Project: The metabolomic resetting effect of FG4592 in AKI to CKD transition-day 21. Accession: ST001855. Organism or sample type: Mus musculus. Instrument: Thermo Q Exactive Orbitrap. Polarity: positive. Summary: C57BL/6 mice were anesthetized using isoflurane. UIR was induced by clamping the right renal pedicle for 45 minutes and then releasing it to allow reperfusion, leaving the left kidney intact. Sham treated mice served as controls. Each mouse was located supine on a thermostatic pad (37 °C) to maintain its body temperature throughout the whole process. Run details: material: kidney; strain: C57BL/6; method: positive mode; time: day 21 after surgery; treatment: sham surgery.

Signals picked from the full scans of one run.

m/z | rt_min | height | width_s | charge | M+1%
141.1 | 0.63 | 4.2e5 | 10 | - | -
93.1 | 0.63 | 4.1e5 | 39 | - | -
141.1 | 0.63 | 4.0e5 | 23 | - | -
166.0 | 0.63 | 3.4e5 | 11 | - | -
120.1 | 0.63 | 3.4e5 | 39 | - | -
180.1 | 0.63 | 3.2e5 | 8 | - | -
143.1 | 0.63 | 3.2e5 | 12 | - | -
113.1 | 0.63 | 3.1e5 | 44 | - | -
96.0 | 0.63 | 3.1e5 | 36 | - | -
109.1 | 0.63 | 3.0e5 | 11 | - | -
164.1 | 0.63 | 2.8e5 | 8 | - | -
194.1 | 0.63 | 2.6e5 | 15 | - | -
203.1 | 0.63 | 2.1e5 | 11 | - | -
128.1 | 0.65 | 3.5e6 | 13 | - | -
101.1 | 0.65 | 2.1e6 | 6 | - | -
137.0 | 0.65 | 1.8e6 | 10 | - | -
136.1 | 0.65 | 1.3e6 | 27 | - | -
114.1 | 0.65 | 1.0e6 | 43 | - | -
167.1 | 0.65 | 1.0e6 | 8 | 1 | 20
138.1 | 0.65 | 8.6e5 | 26 | - | -
139.0 | 0.65 | 5.7e5 | 36 | - | -
167.1 | 0.65 | 3.5e5 | 10 | - | -
167.0 | 0.65 | 3.3e5 | 15 | - | -
183.1 | 0.65 | 3.1e5 | 33 | - | -
181.1 | 0.65 | 2.4e5 | 38 | - | -
115.0 | 0.68 | 2.1e6 | 14 | - | -
127.1 | 0.68 | 1.4e6 | 5 | - | -
100.1 | 0.68 | 1.0e6 | 11 | - | -
160.1 | 0.68 | 7.5e5 | 36 | - | -
237.2 | 0.68 | 4.4e5 | 8 | - | -
169.1 | 0.68 | 4.1e5 | 27 | - | -
221.1 | 0.68 | 3.6e5 | 4 | - | -
174.1 | 0.68 | 2.5e5 | 19 | - | -
204.1 | 0.68 | 2.4e5 | 11 | - | -
181.1 | 0.68 | 2.1e5 | 29 | - | -
205.1 | 0.70 | 2.5e6 | 6 | 1 | 12
143.0 | 0.70 | 1.7e6 | 8 | - | -
137.1 | 0.70 | 1.6e6 | 6 | 1 | 14
124.0 | 0.70 | 1.2e6 | 38 | - | -
160.0 | 0.70 | 9.8e5 | 4 | - | -
98.1 | 0.70 | 5.4e5 | 14 | - | -
224.1 | 0.70 | 4.6e5 | 12 | - | -
124.1 | 0.70 | 2.2e5 | 7 | - | -
102.1 | 0.72 | 2.3e6 | 38 | - | -
144.1 | 0.72 | 2.0e6 | 13 | - | -
126.1 | 0.72 | 1.2e6 | 7 | - | -
167.1 | 0.72 | 9.5e5 | 13 | - | -
140.1 | 0.72 | 5.8e5 | 30 | - | -
125.1 | 0.72 | 4.8e5 | 13 | - | -
137.1 | 0.72 | 3.7e5 | 8 | - | -
163.0 | 0.72 | 2.9e5 | 18 | - | -
182.1 | 0.72 | 2.6e5 | 19 | - | -
140.0 | 0.72 | 2.5e5 | 33 | - | -
140.0 | 0.72 | 2.3e5 | 45 | - | -
194.1 | 0.75 | 1.0e6 | 15 | - | -
158.1 | 0.75 | 6.1e5 | 18 | - | -
150.1 | 0.75 | 3.0e5 | 37 | - | -
188.1 | 0.75 | 2.1e5 | 17 | - | -
137.1 | 0.77 | 1.7e6 | 6 | 1 | 13
130.1 | 0.77 | 1.2e6 | 19 | - | -
136.0 | 0.77 | 5.5e5 | 34 | - | -
136.1 | 0.77 | 5.3e5 | 33 | - | -
168.1 | 0.77 | 3.5e5 | 11 | - | -
167.1 | 0.77 | 3.1e5 | 19 | - | -
187.1 | 0.77 | 3.1e5 | 17 | - | -
207.1 | 0.77 | 2.1e5 | 9 | - | -
144.1 | 0.79 | 1.5e6 | 16 | 1 | 10
160.0 | 0.79 | 1.4e6 | 6 | 1 | 12
126.1 | 0.79 | 1.3e6 | 14 | - | -
166.1 | 0.79 | 8.3e5 | 24 | 1 | 18
143.0 | 0.82 | 1.6e6 | 7 | - | -
177.0 | 0.82 | 1.4e6 | 39 | 1 | 11
156.0 | 0.82 | 1.0e6 | 13 | 1 | 17
137.1 | 0.82 | 4.1e5 | 7 | - | -
128.1 | 0.84 | 2.7e6 | 22 | 1 | 16
132.1 | 0.84 | 2.6e6 | 9 | 1 | 6
158.1 | 0.84 | 6.3e5 | 31 | - | -
152.1 | 0.84 | 4.7e5 | 13 | - | -
317.1 | 0.84 | 2.5e5 | 34 | - | -
139.1 | 0.84 | 2.2e5 | 27 | - | -
149.1 | 0.84 | 2.0e5 | 29 | - | -
167.1 | 0.87 | 5.5e5 | 6 | - | -
160.0 | 0.89 | 1.4e6 | 23 | 1 | 13
115.0 | 0.89 | 1.3e6 | 6 | - | -
128.1 | 0.89 | 4.0e5 | 12 | - | -
137.1 | 0.89 | 3.9e5 | 6 | - | -
126.0 | 0.89 | 2.1e5 | 26 | - | -
205.1 | 0.92 | 2.9e6 | 9 | 1 | 14
132.1 | 0.92 | 2.8e6 | 7 | 1 | 6
171.1 | 0.92 | 2.5e6 | 20 | - | -
137.1 | 0.92 | 1.8e6 | 6 | - | -
143.0 | 0.92 | 1.6e6 | 10 | - | -
199.2 | 0.92 | 1.3e6 | 35 | - | -
116.1 | 0.92 | 1.3e6 | 17 | 1 | 17
111.1 | 0.92 | 1.2e6 | 34 | - | -
194.1 | 0.92 | 8.9e5 | 13 | - | -
158.1 | 0.92 | 6.4e5 | 19 | - | -
193.0 | 0.92 | 5.7e5 | 45 | - | -
224.1 | 0.92 | 5.6e5 | 17 | - | -
119.1 | 0.92 | 5.3e5 | 27 | - | -
